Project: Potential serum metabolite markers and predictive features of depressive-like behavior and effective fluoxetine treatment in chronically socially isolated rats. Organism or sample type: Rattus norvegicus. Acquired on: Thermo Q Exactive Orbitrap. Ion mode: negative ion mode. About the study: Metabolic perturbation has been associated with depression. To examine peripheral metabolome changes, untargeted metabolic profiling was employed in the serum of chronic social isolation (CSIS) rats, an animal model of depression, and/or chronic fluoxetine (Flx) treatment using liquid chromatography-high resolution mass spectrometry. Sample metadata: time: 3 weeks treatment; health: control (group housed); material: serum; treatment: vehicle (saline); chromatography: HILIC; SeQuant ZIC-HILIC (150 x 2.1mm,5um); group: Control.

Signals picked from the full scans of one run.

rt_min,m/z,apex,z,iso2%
8.42,520.2677,1.5e5,1,-
8.42,310.0019,1.3e5,-,-
8.42,522.2838,1.0e5,1,-
8.42,790.5590,9.1e4,1,-
8.42,792.5329,7.5e4,1,-
8.42,193.0360,5.7e4,-,-
8.42,89.0015,4.4e4,-,-
8.42,524.2994,4.1e4,1,-
8.42,118.0061,1.3e4,-,-
8.48,344.1350,4.8e5,1,-
8.48,238.1299,3.0e5,-,-
8.48,776.5453,2.2e5,1,-
8.48,846.5872,2.0e5,1,-
8.48,790.5974,1.5e5,1,-
8.48,764.5455,1.5e5,-,-
8.48,225.5496,1.3e5,-,-
8.48,233.0782,1.1e5,-,-
8.48,844.5695,9.0e4,1,-
8.48,354.1624,8.1e4,-,-
8.48,816.5393,5.6e4,-,-
8.48,792.5739,3.9e4,-,-
8.48,762.5671,3.6e4,-,-
8.53,248.1140,4.5e5,-,-
8.53,764.5816,2.1e5,-,-
8.53,239.0775,1.2e5,-,-
8.53,858.5504,9.6e4,-,-
8.53,299.0980,7.7e4,-,-
8.53,255.0722,4.5e4,-,-
8.53,884.5657,3.5e4,-,-
8.53,232.1193,2.2e4,-,-
8.59,285.0826,4.6e5,1,-
8.59,143.0361,4.0e5,-,-
8.59,75.0090,3.9e5,-,-
8.59,111.0214,3.8e5,-,-
8.59,329.0924,3.8e5,-,-
8.59,144.1041,3.5e5,-,-
8.59,188.0936,2.9e5,-,-
8.59,306.9992,2.0e5,-,-
8.59,157.0992,1.8e5,-,-
8.59,131.0362,1.7e5,-,-
8.59,144.0466,1.6e5,-,-
8.59,293.1757,1.3e5,-,-
8.59,223.0399,1.1e5,-,-
8.59,342.9572,1.0e5,-,-
8.59,89.0025,9.1e4,-,-
8.59,874.5456,8.5e4,1,-
8.59,144.0314,8.3e4,-,-
8.59,457.2360,7.9e4,1,-
8.59,267.0721,7.9e4,-,-
8.59,120.9025,7.8e4,-,-
8.59,275.0539,7.7e4,-,-
8.59,145.0518,6.7e4,-,-
8.59,140.9873,6.5e4,-,-
8.59,245.0433,6.2e4,-,-
8.59,329.1084,6.0e4,-,-
8.59,155.8753,5.8e4,-,-
8.59,172.0262,5.6e4,-,-
8.59,178.8812,5.5e4,-,-
8.59,120.0138,5.1e4,-,-
8.59,262.1294,4.9e4,-,-
8.59,80.9172,4.6e4,-,-
8.59,204.1246,4.2e4,-,-
8.59,433.2359,4.0e4,-,-
8.59,232.0465,3.6e4,-,-
8.59,309.1191,2.6e4,-,-
8.59,300.0753,2.4e4,-,-
8.59,130.0521,2.2e4,-,-
8.59,191.0569,2.2e4,-,-
8.59,221.0672,2.0e4,-,-
8.59,118.0524,1.5e4,-,-
8.64,145.0154,5.4e5,-,-
8.64,128.9343,3.7e5,-,-
8.64,175.0255,3.6e5,-,-
8.64,140.0114,3.5e5,-,-
8.64,117.0207,2.6e5,-,-
8.64,133.0155,2.6e5,-,-
8.64,116.9085,2.3e5,-,-
8.64,118.9054,1.9e5,-,-
8.64,116.9299,1.5e5,-,-
8.64,194.9869,5.4e4,-,-
8.64,116.0365,4.2e4,-,-
8.64,191.0206,4.0e4,-,-
8.64,78.9862,3.3e4,-,-
8.64,292.1401,3.1e4,-,-
8.64,103.0047,2.7e4,-,-
8.64,102.0289,2.5e4,-,-
8.64,265.1479,2.3e4,-,-
8.64,95.0147,2.2e4,-,-
8.64,160.0449,2.1e4,-,-
8.64,173.0463,2.0e4,-,-
8.64,362.8753,2.0e4,-,-
8.64,82.9464,1.7e4,-,-
8.64,173.0826,1.5e4,-,-
8.64,221.1550,1.4e4,-,-
8.69,147.0310,2.9e5,1,-
8.69,231.9319,2.5e5,-,-
8.69,86.0001,2.5e5,-,-
8.69,230.9971,9.4e4,-,-
8.69,263.0631,9.1e4,-,-
8.69,66.0097,8.6e4,-,-
